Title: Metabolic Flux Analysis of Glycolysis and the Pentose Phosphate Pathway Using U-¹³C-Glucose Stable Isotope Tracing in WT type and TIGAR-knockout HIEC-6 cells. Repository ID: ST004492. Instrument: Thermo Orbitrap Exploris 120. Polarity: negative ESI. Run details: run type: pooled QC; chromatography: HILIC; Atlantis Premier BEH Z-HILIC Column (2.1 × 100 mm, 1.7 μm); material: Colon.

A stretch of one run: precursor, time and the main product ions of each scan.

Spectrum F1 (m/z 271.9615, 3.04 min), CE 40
61.9884 73; 70.9469 4; 106.9189 11; 110.9054 35; 201.0716 38; 202.0788 100; 203.0868 100; 229.9311 6; 237.1294 3; 271.9635 6

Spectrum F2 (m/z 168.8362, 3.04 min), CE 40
80.5366 5; 98.2114 5; 124.0504 5; 168.8362 100

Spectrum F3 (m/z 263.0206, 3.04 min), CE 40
54.0795 3; 86.9482 3; 87.0089 8; 116.0713 5; 175.0046 26; 193.0169 5; 201.0715 29; 202.0788 100; 203.0002 8; 203.0867 100; 263.0214 10

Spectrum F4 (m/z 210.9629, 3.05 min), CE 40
59.0142 3; 95.9000 6; 96.9075 4; 97.9158 16; 121.9028 19; 164.9583 5; 166.9734 7; 167.1449 8; 201.0718 34; 202.0788 86; 203.0872 100

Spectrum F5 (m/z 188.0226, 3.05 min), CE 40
54.1530 27; 54.8160 30; 62.3342 27; 66.5304 25; 128.8715 100; 167.5330 28

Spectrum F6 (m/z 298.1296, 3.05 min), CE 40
61.9883 5; 151.0763 4; 180.0665 3; 201.0719 31; 202.0558 6; 202.0788 100; 203.0513 3; 203.0869 92; 298.1276 15

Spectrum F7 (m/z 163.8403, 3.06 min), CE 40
69.0765 6; 72.0096 13; 78.9190 9; 147.0453 47; 163.8405 100

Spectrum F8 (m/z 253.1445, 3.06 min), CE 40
65.8948 3; 69.9274 4; 110.0715 4; 177.2206 3; 196.1116 3; 201.0714 41; 202.0788 100; 203.0873 97; 209.1550 35

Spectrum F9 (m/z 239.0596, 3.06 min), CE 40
59.0139 54; 61.9885 12; 74.9912 6; 91.0222 6; 96.9603 5; 116.9286 36; 142.9254 9; 176.8958 4; 194.9061 28; 201.0717 32; 202.0788 80; 203.0872 88; 220.9021 4; 223.0284 100

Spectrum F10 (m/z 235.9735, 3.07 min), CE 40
59.0139 100; 60.0172 6; 116.9287 22; 133.9679 5; 177.9574 4; 201.0715 7; 202.0788 17; 203.0871 18

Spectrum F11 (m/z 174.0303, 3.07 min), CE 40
61.9884 91; 116.0720 100; 127.8899 10; 155.9473 22; 174.0307 29

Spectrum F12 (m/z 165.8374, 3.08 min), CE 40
79.9577 8; 80.9168 7; 109.0546 4; 165.8376 100

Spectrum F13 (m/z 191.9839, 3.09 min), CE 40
59.0138 100; 70.0451 4; 73.8860 5; 73.9052 4; 114.0817 4; 132.9707 15; 176.9611 7

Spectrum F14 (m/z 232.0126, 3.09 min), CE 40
59.0140 5; 72.0950 3; 87.9347 3; 98.9627 5; 116.9496 12; 144.9559 3; 188.0235 6; 201.0723 30; 202.0788 100; 203.0870 95

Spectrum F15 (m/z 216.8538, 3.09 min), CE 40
59.0139 100; 116.9286 15; 174.9925 33; 199.8514 20; 201.0715 10; 202.0788 39; 203.0868 39; 216.8540 14

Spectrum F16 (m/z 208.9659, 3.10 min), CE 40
93.9025 6; 95.9184 10; 119.9058 16; 125.1307 3; 164.9767 6; 200.2442 3; 201.0717 34; 202.0788 92; 203.0869 100

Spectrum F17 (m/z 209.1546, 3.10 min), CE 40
93.9033 3; 95.9184 9; 119.9061 11; 201.0718 32; 202.0788 100; 203.0867 86; 209.1548 33

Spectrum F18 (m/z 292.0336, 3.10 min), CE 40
116.9494 5; 188.0231 5; 201.0717 32; 202.0788 100; 202.1029 5; 203.0869 92; 290.2195 4

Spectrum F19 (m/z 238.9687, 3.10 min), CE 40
59.0139 70; 61.9884 7; 74.9912 10; 91.0222 12; 115.9209 7; 116.9286 34; 135.9660 3; 142.9250 8; 194.9056 23; 201.0713 30; 202.0788 91; 203.0871 93; 223.0287 100

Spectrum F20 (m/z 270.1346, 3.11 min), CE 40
77.0957 3; 201.0717 42; 202.0788 97; 203.0871 100; 205.1493 3; 207.1046 4; 270.1361 6

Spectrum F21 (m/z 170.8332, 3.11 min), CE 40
68.0180 6; 79.1013 6; 89.0244 45; 170.8334 100

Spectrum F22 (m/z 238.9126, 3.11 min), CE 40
59.0138 71; 61.9884 6; 74.9910 7; 91.0221 7; 115.9205 7; 116.9286 38; 142.9255 8; 176.8961 6; 194.9059 24; 201.0713 36; 202.0788 97; 203.0869 98; 223.0284 100; 238.9121 6

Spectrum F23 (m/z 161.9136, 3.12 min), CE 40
115.9208 100; 117.9287 24; 143.9247 4; 161.9140 20

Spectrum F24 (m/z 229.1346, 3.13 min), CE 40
82.0174 3; 91.0553 21; 137.0727 3; 201.0719 33; 202.0788 100; 203.0313 3; 203.0868 96

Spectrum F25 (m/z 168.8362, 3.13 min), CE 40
53.1638 16; 95.2834 17; 128.9345 16; 168.8363 100

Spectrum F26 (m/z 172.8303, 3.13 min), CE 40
76.9702 7; 154.9474 100; 172.8312 8

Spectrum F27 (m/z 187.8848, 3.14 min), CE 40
86.0090 9; 128.8714 100; 143.8950 75; 187.8850 21

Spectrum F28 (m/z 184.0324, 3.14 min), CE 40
61.9884 100; 81.9738 13; 84.9324 13; 123.0738 14; 123.8951 14

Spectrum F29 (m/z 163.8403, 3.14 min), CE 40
72.0092 17; 84.0457 9; 147.0450 39; 161.1696 6; 163.8406 100

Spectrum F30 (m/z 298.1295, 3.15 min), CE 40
201.0717 38; 202.0788 100; 203.0869 93; 250.0662 3; 298.1299 9

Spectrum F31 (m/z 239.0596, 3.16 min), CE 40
59.0140 87; 61.9885 10; 74.9911 8; 91.0223 6; 116.9287 50; 142.9254 10; 176.8957 6; 179.9566 6; 194.9064 39; 201.0712 38; 202.0788 91; 203.0872 100; 220.9043 6; 223.0289 97

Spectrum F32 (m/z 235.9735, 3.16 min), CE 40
59.0139 100; 60.0172 7; 116.9286 16; 133.9678 5; 177.9583 5; 201.0717 7; 202.0788 18; 203.0869 17

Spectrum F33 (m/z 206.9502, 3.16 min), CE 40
102.9499 4; 162.9607 7; 201.0711 42; 201.0927 3; 202.0788 100; 203.0871 90

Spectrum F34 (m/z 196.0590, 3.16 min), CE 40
59.0140 4; 61.9884 10; 114.0562 100; 177.8954 23; 178.9034 5; 196.0606 3

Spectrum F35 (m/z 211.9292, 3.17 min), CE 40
59.0139 14; 108.9264 9; 114.0563 5; 130.0886 3; 152.9160 11; 167.9406 8; 169.9087 6; 185.9411 3; 201.0720 35; 202.0538 3; 202.0788 90; 203.0867 100

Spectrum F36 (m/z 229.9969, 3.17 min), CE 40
150.0404 3; 201.0712 38; 202.0788 100; 203.0869 93

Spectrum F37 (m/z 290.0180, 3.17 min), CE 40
59.0138 3; 116.9499 3; 131.8678 3; 186.0074 11; 201.0712 37; 202.0788 88; 203.0867 100

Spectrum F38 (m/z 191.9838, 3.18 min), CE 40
59.0139 100; 88.9807 4; 113.0825 3; 132.9711 14; 176.9609 11

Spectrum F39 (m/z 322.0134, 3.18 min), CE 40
114.0560 25; 125.8927 4; 137.8929 5; 162.9605 14; 201.0716 31; 202.0788 94; 203.0510 3; 203.0869 100; 206.9503 40; 224.9606 33; 322.0143 17

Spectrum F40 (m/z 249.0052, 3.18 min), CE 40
201.0716 33; 202.0788 94; 203.0868 100; 205.1603 6

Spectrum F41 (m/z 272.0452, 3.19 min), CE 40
59.0143 4; 61.9884 17; 112.9027 5; 114.0561 37; 167.9302 3; 201.0715 33; 202.0788 99; 203.0869 100; 229.9296 7; 272.0450 20

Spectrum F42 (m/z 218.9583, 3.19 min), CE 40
59.0139 17; 115.9552 12; 159.9453 15; 162.9155 7; 174.9695 8; 201.0713 37; 202.0788 100; 202.1030 4; 203.0867 89

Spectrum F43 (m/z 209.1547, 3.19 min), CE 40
201.0709 42; 202.0558 6; 202.0788 88; 203.0867 100; 209.1548 29

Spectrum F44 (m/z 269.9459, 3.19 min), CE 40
61.9883 74; 110.9052 26; 201.0711 40; 202.0788 87; 203.0866 100; 269.9465 5

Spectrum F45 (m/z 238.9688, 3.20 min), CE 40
59.0139 64; 61.9885 10; 74.9910 5; 91.0221 5; 116.9286 31; 118.9277 5; 135.9663 6; 142.9257 5; 176.8951 5; 194.9057 17; 201.0718 31; 202.0788 97; 203.0869 100; 223.0283 74

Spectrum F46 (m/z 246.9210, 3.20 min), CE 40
120.1172 3; 132.8660 4; 164.9575 3; 201.0715 35; 202.0788 100; 202.1028 5; 203.0869 99; 208.9472 9; 226.9589 10; 246.9204 13

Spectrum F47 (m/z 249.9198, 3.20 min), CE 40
112.0408 4; 114.0564 22; 201.0716 38; 202.0788 100; 203.0513 4; 203.0872 96; 213.9424 7; 231.9542 9; 249.9197 22

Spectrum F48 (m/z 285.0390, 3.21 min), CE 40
88.9716 3; 114.0562 4; 116.9277 4; 183.2297 3; 199.9970 5; 201.0712 36; 202.0788 100; 203.0869 94

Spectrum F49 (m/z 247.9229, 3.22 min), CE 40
114.0475 3; 114.0563 12; 128.8409 4; 201.0715 36; 202.0788 96; 203.0867 100; 211.9469 7; 229.9572 6; 247.9230 15

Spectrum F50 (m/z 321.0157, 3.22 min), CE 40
161.9632 14; 201.0716 39; 202.0788 100; 203.0871 93; 205.9526 8; 213.8044 4

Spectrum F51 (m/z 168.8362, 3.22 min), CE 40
57.0347 6; 58.0461 6; 62.8854 5; 70.9723 6; 168.8364 100

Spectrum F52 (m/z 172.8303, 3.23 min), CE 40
76.9701 6; 120.8386 4; 154.9474 70; 172.8307 100

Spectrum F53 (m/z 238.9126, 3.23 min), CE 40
59.0138 86; 61.9885 12; 74.9909 8; 91.0221 9; 116.9287 44; 142.9253 6; 176.8953 6; 194.9054 30; 201.0708 44; 202.0788 98; 203.0501 5; 203.0866 100; 223.0282 85; 238.9132 8

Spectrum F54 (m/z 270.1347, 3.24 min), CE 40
61.9883 31; 88.0404 5; 93.9146 3; 110.9055 10; 201.0707 32; 202.0788 96; 203.0866 100; 270.1365 4

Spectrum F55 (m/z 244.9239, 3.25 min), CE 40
59.0141 10; 130.8692 4; 162.9603 4; 164.9578 5; 201.0717 44; 202.0788 100; 203.0871 96; 206.9508 5; 208.9463 5; 224.9614 6; 244.9245 27

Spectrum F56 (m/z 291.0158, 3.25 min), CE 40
61.9884 22; 98.0613 4; 115.0280 4; 201.0713 39; 202.0788 94; 203.0869 100; 206.0491 15; 249.0067 8

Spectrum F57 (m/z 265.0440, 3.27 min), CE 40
61.9884 100; 180.0666 5; 202.0788 8; 203.0868 9; 265.0468 5

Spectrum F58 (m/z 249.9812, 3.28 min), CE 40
84.9389 4; 99.9259 7; 100.9337 9; 115.9210 10; 133.0535 8; 134.0612 7; 188.9652 4; 189.9736 4; 190.9815 3; 201.0717 13; 202.0788 39; 203.0872 36; 217.9916 100; 249.9814 15

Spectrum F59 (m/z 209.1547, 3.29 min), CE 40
201.0715 31; 202.0788 100; 202.9780 4; 203.0872 88; 209.1550 27

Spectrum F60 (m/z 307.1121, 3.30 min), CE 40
91.0554 6; 100.9337 22; 116.9287 63; 117.9278 4; 172.1183 3; 201.0717 35; 202.0788 97; 203.0870 100; 229.1357 8; 256.0118 3; 270.9720 3
